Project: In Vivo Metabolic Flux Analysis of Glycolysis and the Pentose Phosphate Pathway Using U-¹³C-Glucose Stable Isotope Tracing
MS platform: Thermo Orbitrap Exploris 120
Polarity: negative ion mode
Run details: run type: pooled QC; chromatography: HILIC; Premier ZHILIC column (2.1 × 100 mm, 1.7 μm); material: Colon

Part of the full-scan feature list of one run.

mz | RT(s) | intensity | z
93.0206 | 331 | 6.9e5 | -
272.8831 | 331 | 3.3e5 | -
117.9287 | 331 | 3.3e5 | -
145.0268 | 331 | 2.7e5 | -
160.0376 | 331 | 2.0e5 | -
157.0117 | 331 | 1.8e5 | -
135.0424 | 331 | 1.7e5 | -
96.0203 | 331 | 1.7e5 | -
133.0268 | 331 | 1.6e5 | -
161.0217 | 331 | 1.6e5 | -
161.0454 | 331 | 1.6e5 | -
146.0346 | 331 | 1.6e5 | -
620.7735 | 331 | 1.6e5 | -
429.0580 | 331 | 4.2e5 | -
270.9681 | 331 | 3.1e5 | -
154.9474 | 331 | 2.8e5 | -
192.9113 | 331 | 1.8e5 | -
172.9583 | 331 | 1.5e5 | -
166.9837 | 331 | 1.5e5 | -
115.0037 | 332 | 8.3e5 | 1
160.0251 | 332 | 3.9e5 | -
114.9340 | 332 | 1.3e5 | -
540.0531 | 332 | 1.3e5 | -
89.0243 | 332 | 1.4e6 | -
459.0329 | 332 | 5.2e5 | -
192.0230 | 332 | 4.0e5 | -
144.9234 | 332 | 2.9e5 | -
406.9143 | 332 | 2.1e5 | -
551.2209 | 332 | 1.7e5 | -
99.0087 | 332 | 1.6e5 | -
326.9426 | 332 | 1.5e5 | -
505.9872 | 332 | 1.4e5 | -
421.0388 | 332 | 1.3e5 | -
116.0353 | 332 | 1.3e5 | -
460.9795 | 332 | 1.3e5 | -
306.9400 | 333 | 1.0e6 | 1
423.0221 | 333 | 9.4e5 | -
172.9545 | 333 | 6.9e5 | -
563.0787 | 333 | 4.7e5 | -
437.0339 | 333 | 4.6e5 | -
599.0758 | 333 | 3.6e5 | -
422.0259 | 333 | 2.7e5 | -
193.0265 | 333 | 2.5e5 | -
88.9880 | 333 | 2.2e5 | -
216.8538 | 333 | 1.8e5 | -
537.0130 | 333 | 1.7e5 | -
425.0385 | 333 | 1.6e5 | -
445.0194 | 333 | 1.6e5 | -
577.0942 | 333 | 8.9e5 | -
85.0294 | 333 | 7.2e5 | -
413.0256 | 333 | 4.2e5 | -
375.0697 | 333 | 2.1e5 | -
547.0000 | 333 | 1.9e5 | -
409.0430 | 333 | 1.4e5 | -
633.1199 | 334 | 1.5e6 | 1
769.0518 | 334 | 1.4e6 | 1
474.9947 | 334 | 1.4e6 | 1
525.0182 | 334 | 9.9e5 | 1
325.0305 | 334 | 8.3e5 | 1
544.0837 | 334 | 8.2e5 | 1
489.0104 | 334 | 7.4e5 | -
997.1120 | 334 | 6.7e5 | 1
451.0495 | 334 | 6.4e5 | -
663.0480 | 334 | 5.9e5 | -
517.0725 | 334 | 5.8e5 | -
435.0543 | 334 | 5.6e5 | -
791.0341 | 334 | 5.5e5 | 1
1013.0841 | 334 | 4.0e5 | -
1019.0942 | 334 | 3.4e5 | -
246.9917 | 334 | 3.1e5 | -
78.9577 | 334 | 2.8e5 | -
1035.0658 | 334 | 2.7e5 | -
591.0741 | 334 | 2.4e5 | -
207.9920 | 334 | 2.3e5 | -
731.0970 | 334 | 2.0e5 | -
344.9754 | 334 | 2.0e5 | -
755.0410 | 334 | 1.9e5 | -
259.0224 | 334 | 1.5e5 | -
244.0229 | 334 | 1.5e5 | -
225.0171 | 334 | 1.5e5 | -
453.0654 | 334 | 1.4e5 | -
83.6760 | 334 | 1.3e5 | -
179.8922 | 334 | 1.3e5 | -
420.9300 | 334 | 1.3e6 | 1
529.0182 | 334 | 1.2e6 | 1
340.9581 | 334 | 9.3e5 | -
96.9600 | 334 | 8.6e5 | -
775.0608 | 334 | 5.7e5 | 1
547.0289 | 334 | 5.4e5 | -
415.0414 | 334 | 5.4e5 | -
302.9940 | 334 | 4.7e5 | -
321.0049 | 334 | 4.7e5 | -
265.1478 | 334 | 4.6e5 | -
273.0380 | 334 | 4.4e5 | -
511.0077 | 334 | 3.7e5 | -
322.9940 | 334 | 3.3e5 | -
180.8998 | 334 | 2.9e5 | -
550.1112 | 334 | 2.5e5 | -
209.0302 | 334 | 2.1e5 | -
372.9630 | 334 | 1.5e5 | -
328.0342 | 335 | 1.1e6 | -
103.0037 | 335 | 4.0e5 | -
505.9796 | 335 | 3.8e5 | -
629.0031 | 335 | 2.7e5 | -
182.9968 | 335 | 2.2e5 | -
209.1546 | 335 | 1.5e5 | -
118.9986 | 335 | 1.3e5 | -
362.9863 | 335 | 1.2e6 | -
607.0207 | 335 | 7.7e5 | -
460.9632 | 335 | 7.2e5 | -
731.1343 | 335 | 3.6e5 | -
322.9840 | 335 | 3.3e5 | -
293.1784 | 335 | 1.8e5 | -
152.9863 | 335 | 7.5e5 | -
198.8932 | 335 | 4.6e5 | -
438.9812 | 335 | 3.4e5 | -
202.9688 | 335 | 3.2e5 | -
296.0080 | 335 | 2.5e5 | -
280.0132 | 335 | 1.8e5 | -
434.8641 | 335 | 1.7e5 | -
166.9750 | 335 | 1.7e5 | -
179.8844 | 336 | 9.7e5 | 1
198.9178 | 336 | 6.1e5 | -
260.9389 | 336 | 4.2e5 | -
232.9024 | 336 | 3.5e5 | -
412.8832 | 336 | 2.9e5 | -
180.8826 | 336 | 2.5e5 | -
105.0193 | 336 | 1.7e5 | -
691.0601 | 336 | 1.5e5 | -
334.8795 | 336 | 1.4e6 | -
236.9026 | 336 | 1.3e6 | -
487.0996 | 336 | 1.2e6 | 1
115.0036 | 336 | 1.2e6 | -
390.9000 | 336 | 1.2e6 | -
216.9283 | 336 | 1.1e6 | -
314.9052 | 336 | 1.1e6 | -
683.0534 | 336 | 9.0e5 | -
98.9738 | 336 | 5.8e5 | -
326.9887 | 336 | 5.8e5 | -
781.0304 | 336 | 5.5e5 | -
436.8273 | 336 | 5.2e5 | -
330.8795 | 336 | 5.1e5 | -
298.8581 | 336 | 5.0e5 | -
488.8771 | 336 | 4.7e5 | -
610.7993 | 336 | 4.4e5 | -
448.9111 | 336 | 3.8e5 | -
879.0065 | 336 | 3.3e5 | -
350.9342 | 336 | 2.9e5 | -
133.0267 | 336 | 2.2e5 | -
296.8946 | 336 | 1.9e5 | -
250.9759 | 336 | 1.6e5 | -
418.8823 | 336 | 1.5e5 | -
147.0188 | 336 | 1.4e5 | -
163.0250 | 336 | 1.3e5 | -
174.9469 | 337 | 5.0e5 | -
547.1211 | 337 | 3.2e5 | -
254.9132 | 337 | 3.0e5 | -
398.8858 | 337 | 3.0e5 | -
80.9633 | 337 | 2.9e5 | -
586.8533 | 337 | 2.6e5 | -
428.8469 | 337 | 1.8e5 | -
264.9519 | 337 | 1.7e5 | -
138.9801 | 337 | 1.6e5 | -
509.9878 | 337 | 3.3e5 | -
645.9207 | 337 | 3.0e5 | -
547.9448 | 337 | 2.2e5 | -
290.9675 | 337 | 1.3e5 | -
621.9751 | 338 | 4.1e5 | -
711.1164 | 338 | 3.8e5 | -
160.0377 | 338 | 3.6e5 | -
96.0203 | 338 | 3.1e5 | -
203.0739 | 338 | 2.9e5 | -
743.8985 | 338 | 2.7e5 | -
157.0393 | 338 | 1.6e5 | -
719.9528 | 338 | 1.4e5 | -
855.8791 | 338 | 1.4e5 | -
523.9990 | 338 | 1.2e6 | 1
93.0206 | 338 | 1.1e6 | -
322.0446 | 338 | 5.7e5 | -
561.9542 | 338 | 5.6e5 | -
84.9906 | 338 | 4.0e5 | -
161.0217 | 338 | 3.4e5 | -
146.0346 | 338 | 3.1e5 | -
119.0237 | 338 | 2.6e5 | -
408.0114 | 338 | 2.4e5 | -
121.0156 | 338 | 2.2e5 | -
106.5065 | 338 | 1.7e5 | -
109.0156 | 338 | 1.5e5 | -
717.1179 | 338 | 1.5e5 | -
565.9547 | 338 | 1.4e5 | -
112.0152 | 338 | 1.3e5 | -
643.9576 | 339 | 7.6e5 | -
875.0321 | 339 | 4.1e5 | -
741.9336 | 339 | 2.0e5 | -
757.9034 | 339 | 1.6e5 | -
94.7842 | 339 | 1.5e5 | -
116.9830 | 339 | 1.5e5 | -
89.0243 | 339 | 1.4e6 | 1
72.9931 | 339 | 6.3e5 | -
231.0274 | 339 | 4.3e5 | -
448.0038 | 339 | 3.9e5 | -
659.9310 | 339 | 3.5e5 | -
279.5664 | 339 | 3.3e5 | -
118.0159 | 339 | 2.5e5 | -
204.9990 | 339 | 2.1e5 | -
891.0055 | 339 | 1.6e5 | -
525.9455 | 339 | 2.0e5 | -
254.9369 | 339 | 1.3e5 | -
201.0709 | 340 | 1.2e6 | -
637.0577 | 340 | 8.5e5 | -
563.0325 | 340 | 7.7e5 | -
685.0056 | 340 | 4.7e5 | -
659.0398 | 340 | 2.6e5 | -
329.9873 | 340 | 2.1e5 | -
427.9641 | 340 | 2.1e5 | -
150.9707 | 340 | 1.9e5 | -
323.0807 | 340 | 1.7e5 | -
259.0139 | 340 | 1.5e5 | -
664.9733 | 340 | 7.9e5 | 1
323.0285 | 340 | 6.4e5 | -
587.0299 | 340 | 3.5e5 | -
848.0935 | 340 | 3.3e5 | -
798.0647 | 340 | 3.2e5 | -
405.9821 | 340 | 3.0e5 | -
80.0016 | 340 | 2.9e5 | -
141.2636 | 340 | 2.8e5 | -
987.1189 | 340 | 2.7e5 | -
144.0315 | 340 | 2.2e5 | -
550.0244 | 340 | 1.9e5 | -
225.0073 | 340 | 1.7e5 | -
121.0350 | 340 | 1.6e5 | -
104.0128 | 340 | 1.6e5 | -
216.0818 | 340 | 1.5e5 | -
274.0567 | 340 | 1.4e5 | -
192.0179 | 341 | 1.1e6 | -
452.0477 | 341 | 6.9e5 | -
485.1009 | 341 | 4.6e5 | 1
340.9369 | 341 | 4.3e5 | -
828.0538 | 341 | 2.5e5 | -
776.0838 | 341 | 2.2e5 | -
316.0344 | 341 | 1.4e5 | -
519.0406 | 341 | 1.2e6 | -
843.1358 | 341 | 9.1e5 | -
730.0764 | 341 | 7.2e5 | -
501.0289 | 341 | 6.3e5 | -
120.9809 | 341 | 5.1e5 | -
941.1120 | 341 | 3.7e5 | -
583.1981 | 341 | 3.1e5 | 2
387.9715 | 341 | 2.5e5 | -
408.0465 | 341 | 1.9e5 | -
200.9472 | 341 | 1.6e5 | -
232.0104 | 341 | 1.6e5 | -
271.9842 | 341 | 1.4e5 | -
963.0963 | 341 | 1.3e5 | -
409.0430 | 342 | 5.1e5 | -
145.0267 | 342 | 4.2e5 | -
135.0424 | 342 | 2.9e5 | -
752.0578 | 342 | 2.5e5 | -
541.0234 | 342 | 2.5e5 | -
399.0465 | 342 | 2.2e5 | -
443.0461 | 342 | 1.9e5 | -
391.0324 | 342 | 1.8e5 | -
92.0128 | 342 | 1.8e5 | -
227.0230 | 342 | 1.6e5 | -
227.0739 | 342 | 1.4e5 | -
409.9533 | 342 | 1.3e5 | -
308.0053 | 342 | 9.1e5 | -
226.0390 | 342 | 7.2e5 | -
298.0237 | 342 | 6.9e5 | -
470.0581 | 342 | 3.8e5 | -
149.9866 | 342 | 3.7e5 | -
166.0178 | 342 | 3.5e5 | -
254.0339 | 342 | 3.4e5 | -
268.9159 | 342 | 2.1e5 | -
208.0284 | 342 | 1.8e5 | -
349.0216 | 342 | 1.3e5 | -
280.0131 | 342 | 1.3e5 | -
112.0516 | 342 | 6.6e5 | -
356.9996 | 342 | 3.8e5 | -
373.0294 | 342 | 1.3e5 | -
275.0218 | 343 | 2.4e5 | -
237.9886 | 343 | 1.1e6 | -
219.9780 | 343 | 8.5e5 | -
802.0656 | 343 | 5.0e5 | -
129.0193 | 343 | 4.4e5 | -
154.9656 | 343 | 3.1e5 | -
845.1072 | 343 | 3.0e5 | -
379.0081 | 343 | 2.9e5 | -
563.0687 | 343 | 2.5e5 | -
422.0499 | 343 | 2.4e5 | -
335.9657 | 343 | 2.4e5 | -
133.0079 | 343 | 2.2e5 | -
476.9843 | 343 | 2.2e5 | -
806.2332 | 343 | 1.7e5 | 1
133.0089 | 343 | 1.6e5 | -
400.0417 | 343 | 1.3e5 | -
281.0308 | 344 | 1.1e6 | -
303.0128 | 344 | 9.3e5 | -
87.0087 | 344 | 6.8e5 | -
241.9599 | 344 | 4.0e5 | -
661.0459 | 344 | 3.9e5 | -
217.9890 | 344 | 3.4e5 | -
520.0262 | 344 | 3.1e5 | -
759.0226 | 344 | 3.0e5 | -
618.0037 | 344 | 2.7e5 | -
704.0882 | 344 | 2.4e5 | -
331.9477 | 344 | 2.4e5 | -
943.0827 | 344 | 2.4e5 | -
239.9370 | 344 | 2.4e5 | -
900.0413 | 344 | 2.3e5 | -
444.0320 | 344 | 2.3e5 | -
308.9918 | 344 | 1.6e5 | -
683.0275 | 344 | 1.4e5 | -
318.9868 | 344 | 3.6e5 | -
400.9898 | 344 | 3.3e5 | -
275.9444 | 344 | 2.2e5 | -
420.0212 | 344 | 1.7e5 | -
463.0638 | 344 | 1.6e5 | -
416.9641 | 344 | 1.5e5 | -
105.0193 | 344 | 1.5e5 | -
116.9829 | 344 | 1.4e5 | -
259.9705 | 345 | 6.0e5 | -
391.0550 | 345 | 3.7e5 | -
216.9283 | 345 | 1.9e5 | -
357.9474 | 345 | 1.7e5 | -
93.0206 | 345 | 9.7e5 | -
116.9285 | 345 | 7.7e5 | -
232.9760 | 345 | 2.8e5 | -
274.1409 | 345 | 1.8e5 | -
749.0702 | 345 | 1.3e5 | -
338.9885 | 346 | 9.0e5 | 1
444.0911 | 346 | 4.6e5 | 1
608.0547 | 346 | 4.0e5 | 1
170.9391 | 346 | 2.9e5 | -
214.9289 | 346 | 2.5e5 | -
891.1138 | 346 | 2.3e5 | -
624.0274 | 346 | 1.9e5 | -
706.0290 | 346 | 1.9e5 | -
621.0372 | 346 | 8.8e5 | 1
261.0380 | 346 | 8.6e5 | 1
75.0087 | 346 | 6.4e5 | -
565.0119 | 346 | 6.3e5 | -
467.0348 | 346 | 3.4e5 | -
118.0159 | 346 | 2.5e5 | -
135.0424 | 346 | 2.3e5 | -
580.9852 | 346 | 2.2e5 | -
662.9886 | 346 | 2.1e5 | -
133.0266 | 346 | 1.9e5 | -
483.0089 | 346 | 1.5e5 | -
586.9940 | 346 | 1.4e5 | -
138.9706 | 347 | 1.1e6 | -
94.9808 | 347 | 5.1e5 | -
126.9493 | 347 | 3.4e5 | -
243.0184 | 347 | 2.1e5 | -
705.0826 | 347 | 1.8e5 | -
545.9811 | 347 | 1.3e5 | -
358.9475 | 347 | 1.3e6 | 1
302.0645 | 347 | 5.7e5 | -
519.0520 | 347 | 3.9e5 | -
378.9813 | 347 | 3.3e5 | -
356.9999 | 347 | 3.1e5 | -
161.0217 | 347 | 2.0e5 | -
144.0315 | 347 | 1.7e5 | -
422.0233 | 347 | 1.5e5 | -
199.0013 | 347 | 3.3e5 | -
394.9552 | 347 | 1.5e5 | -
549.0625 | 348 | 3.8e5 | -
408.9918 | 348 | 2.3e5 | -
232.9394 | 348 | 2.2e5 | -
579.0731 | 348 | 2.2e5 | -
136.8916 | 348 | 1.6e5 | -
306.9399 | 348 | 7.5e5 | 1
282.0288 | 348 | 5.7e5 | -
200.9495 | 348 | 2.8e5 | -
100.9336 | 348 | 2.6e5 | -
172.9544 | 348 | 1.9e5 | -
172.9183 | 348 | 1.6e5 | -
264.0183 | 348 | 1.6e5 | -
144.9234 | 348 | 1.5e5 | -
277.0371 | 348 | 1.4e5 | -
75.0087 | 349 | 9.4e5 | -
522.9541 | 349 | 7.7e5 | 1
440.9508 | 349 | 4.5e5 | -
134.8946 | 349 | 4.4e5 | -
538.9270 | 349 | 3.1e5 | -
693.0343 | 349 | 3.0e5 | -
136.0333 | 349 | 2.9e5 | -
195.9057 | 349 | 2.8e5 | -
207.0145 | 349 | 2.7e5 | -
197.8949 | 349 | 2.5e5 | -
117.0193 | 349 | 2.2e5 | -
560.9094 | 349 | 1.9e5 | -
723.0455 | 349 | 1.7e5 | -
565.9961 | 349 | 1.7e5 | -
265.1478 | 349 | 1.6e5 | -
313.0039 | 349 | 1.6e5 | -
830.0238 | 349 | 1.5e5 | -
424.9769 | 349 | 9.4e5 | 1
806.9964 | 349 | 8.7e5 | 1
480.9716 | 349 | 6.6e5 | 1
